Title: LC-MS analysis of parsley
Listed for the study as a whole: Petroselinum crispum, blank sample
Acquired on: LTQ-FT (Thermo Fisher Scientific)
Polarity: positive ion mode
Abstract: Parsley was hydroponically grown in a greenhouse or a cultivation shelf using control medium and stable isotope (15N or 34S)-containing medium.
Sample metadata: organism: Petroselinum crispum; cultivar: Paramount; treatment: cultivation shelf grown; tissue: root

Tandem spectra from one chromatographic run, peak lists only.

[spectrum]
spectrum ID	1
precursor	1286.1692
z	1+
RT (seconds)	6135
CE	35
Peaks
1268.926: 68;
1252.496: 45;
1241.440: 44;
1224.565: 100;
1179.217: 21;
1140.715: 72;
1132.824: 50;
1107.221: 19;
1034.432: 88;
1020.000: 44;
904.734: 66;
888.307: 83;
702.907: 26;
536.516: 20

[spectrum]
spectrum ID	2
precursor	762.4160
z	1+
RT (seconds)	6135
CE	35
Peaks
744.494: 81;
687.590: 100;
669.539: 16;
610.499: 62;
592.463: 17;
544.636: 17;
518.368: 41;
517.326: 26;
500.359: 20;
461.367: 42;
443.253: 19;
392.400: 80;
391.796: 18;
364.269: 17

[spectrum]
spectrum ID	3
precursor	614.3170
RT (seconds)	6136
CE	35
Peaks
596.530: 50;
595.511: 100;
586.529: 13;
569.616: 24;
568.817: 28;
567.538: 20;
556.752: 13;
555.618: 13;
531.352: 12;
511.216: 10;
443.056: 16;
339.290: 11;
329.276: 12;
309.182: 11

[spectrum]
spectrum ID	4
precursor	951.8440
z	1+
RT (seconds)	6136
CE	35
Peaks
937.951: 15;
936.823: 100;
935.786: 10;
934.892: 6;
907.850: 3;
896.776: 3;
895.548: 3;
894.732: 3;
701.887: 4;
653.961: 3;
623.271: 3;
473.500: 3;
432.200: 4;
431.144: 10

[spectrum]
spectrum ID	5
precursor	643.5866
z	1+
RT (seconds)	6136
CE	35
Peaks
627.648: 21;
626.579: 100;
625.587: 26;
601.697: 14;
598.569: 10;
588.050: 15;
585.595: 17;
584.672: 11;
581.991: 12;
545.002: 9;
448.440: 14;
392.019: 10;
384.136: 9;
326.341: 14

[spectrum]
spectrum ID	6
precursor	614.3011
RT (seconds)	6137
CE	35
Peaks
596.619: 83;
595.503: 100;
585.511: 23;
571.628: 22;
569.480: 16;
568.671: 20;
567.715: 34;
555.444: 49;
553.607: 27;
539.394: 16;
525.336: 20;
512.836: 21;
425.480: 27;
369.217: 18

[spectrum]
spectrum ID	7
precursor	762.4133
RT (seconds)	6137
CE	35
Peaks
744.436: 76;
687.508: 60;
659.461: 15;
610.325: 71;
592.427: 23;
536.430: 16;
535.229: 27;
518.401: 22;
500.672: 17;
461.228: 29;
409.368: 19;
392.366: 100;
350.277: 18;
225.154: 19

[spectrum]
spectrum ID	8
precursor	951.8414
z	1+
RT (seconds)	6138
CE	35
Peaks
935.996: 100;
934.755: 13;
933.419: 27;
919.386: 8;
877.581: 7;
701.539: 11;
697.593: 5;
668.611: 7;
472.324: 9;
451.157: 9;
449.185: 7;
431.270: 24;
429.396: 7;
344.749: 8

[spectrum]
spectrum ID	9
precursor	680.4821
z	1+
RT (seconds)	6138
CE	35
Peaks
662.650: 75;
661.731: 100;
651.660: 9;
644.768: 11;
634.309: 14;
624.454: 13;
623.837: 15;
622.137: 12;
618.731: 14;
546.485: 17;
545.664: 9;
518.365: 24;
427.366: 18;
249.136: 11

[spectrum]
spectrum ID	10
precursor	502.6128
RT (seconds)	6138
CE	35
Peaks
497.413: 20;
485.481: 48;
484.461: 100;
474.485: 37;
442.885: 21;
426.803: 32;
419.325: 17;
415.505: 25;
390.202: 21;
363.173: 18;
322.992: 16;
321.256: 23;
233.269: 22;
183.868: 16

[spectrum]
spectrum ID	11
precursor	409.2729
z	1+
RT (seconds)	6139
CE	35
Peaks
392.320: 7;
391.350: 100;
377.235: 9;
373.461: 8;
363.291: 5;
351.280: 14;
257.283: 4;
243.200: 16;
241.211: 6;
225.238: 5;
215.130: 7;
197.169: 5;
195.224: 6;
183.184: 10

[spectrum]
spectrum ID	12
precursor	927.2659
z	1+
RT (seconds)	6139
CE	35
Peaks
909.994: 34;
909.085: 100;
908.314: 41;
885.025: 34;
882.943: 20;
868.466: 34;
838.648: 24;
825.441: 62;
770.889: 22;
769.340: 29;
620.627: 22;
585.499: 25;
495.519: 26;
383.661: 30
